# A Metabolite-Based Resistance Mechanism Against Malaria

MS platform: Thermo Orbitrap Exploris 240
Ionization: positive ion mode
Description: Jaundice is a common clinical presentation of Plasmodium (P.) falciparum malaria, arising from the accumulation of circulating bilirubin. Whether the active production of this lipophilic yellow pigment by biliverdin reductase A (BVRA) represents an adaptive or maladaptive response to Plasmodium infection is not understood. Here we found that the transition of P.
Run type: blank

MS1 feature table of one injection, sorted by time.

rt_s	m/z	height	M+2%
234	128.1180	1.2e5	-
234	87.0914	1.0e5	-
234	153.1132	2.5e4	-
234	394.3449	9.4e3	-
236	177.1131	1.0e4	-
236	166.0971	9.8e3	-
237	396.3579	1.2e4	-
237	299.1822	1.1e4	-
237	832.2386	1.1e4	-
237	133.1050	1.0e4	-
238	111.5189	2.9e4	-
240	87.0914	1.2e5	-
240	86.0791	9.0e4	-
240	81.0445	7.3e4	-
240	126.1023	6.7e4	-
240	103.0863	6.5e4	-
240	113.0707	4.6e4	-
240	112.0867	4.0e4	-
240	156.0764	3.9e4	-
240	243.6842	2.8e4	-
241	221.1694	2.5e4	-
242	176.1052	1.2e4	-
242	324.2375	1.2e4	-
242	112.0177	9.7e3	-
242	480.8357	9.7e3	-
243	243.1825	8.3e4	-
243	447.3420	1.3e4	-
243	312.3255	1.0e4	-
243	312.2528	9.6e3	-
243	477.3091	9.5e3	-
245	340.2322	1.1e4	-
245	394.3157	1.0e4	-
246	190.9569	1.3e4	-
246	160.1329	1.2e4	-
247	181.1696	1.2e4	-
248	124.0867	1.1e5	-
248	219.1739	1.5e4	-
248	281.1953	1.1e4	-
248	438.3417	1.1e4	-
250	332.3190	1.8e4	-
250	356.2637	1.1e4	-
251	299.1821	1.1e4	-
251	832.2383	1.0e4	-
251	346.2219	1.0e4	-
251	225.1594	9.8e3	-
252	260.1258	1.2e4	-
252	230.2474	1.1e4	-
252	155.1176	1.0e4	-
252	342.2115	9.6e3	-
253	107.9665	1.8e4	-
253	394.3425	1.5e4	-
253	210.1118	1.2e4	-
254	81.0445	1.2e5	-
254	113.0707	7.3e4	-
254	99.0550	6.5e4	-
254	201.9753	3.0e4	-
254	163.0975	2.5e4	-
254	202.9732	2.2e4	-
254	119.0812	1.8e4	-
254	101.0343	9.6e3	-
254	174.1273	9.6e3	-
254	157.1332	9.5e3	-
255	177.1130	9.4e3	-
256	332.3436	1.6e4	-
256	210.1115	1.4e4	-
256	127.0724	1.4e4	-
256	203.9708	1.2e4	-
256	124.0584	1.2e4	-
256	440.3573	1.1e4	-
257	314.2168	1.2e4	-
260	316.2113	1.0e4	-
261	270.1906	1.2e4	-
261	218.9778	9.8e3	-
262	255.1950	9.7e3	-
262	150.1122	9.6e3	-
263	131.0812	1.1e5	-
263	87.0914	9.5e4	-
263	128.1180	8.4e4	-
263	81.0445	5.8e4	-
263	126.1021	4.7e4	-
263	287.1461	1.5e4	-
263	68.0493	1.3e4	-
263	211.1437	1.1e4	-
263	161.9693	1.0e4	-
265	231.0835	1.1e4	-
266	179.0924	2.7e4	-
266	425.2865	1.0e4	-
267	210.1120	1.4e4	-
267	233.9128	1.0e4	-
267	197.1282	9.7e3	-
268	112.0177	9.6e3	-
269	126.0547	9.9e3	-
271	332.3178	1.9e4	-
272	524.8617	1.0e4	-
272	297.2418	9.6e3	-
273	484.3836	9.6e3	-
274	134.0980	1.2e4	-
274	255.2063	9.7e3	-
275	230.1747	1.7e4	-
275	263.0811	1.5e4	-
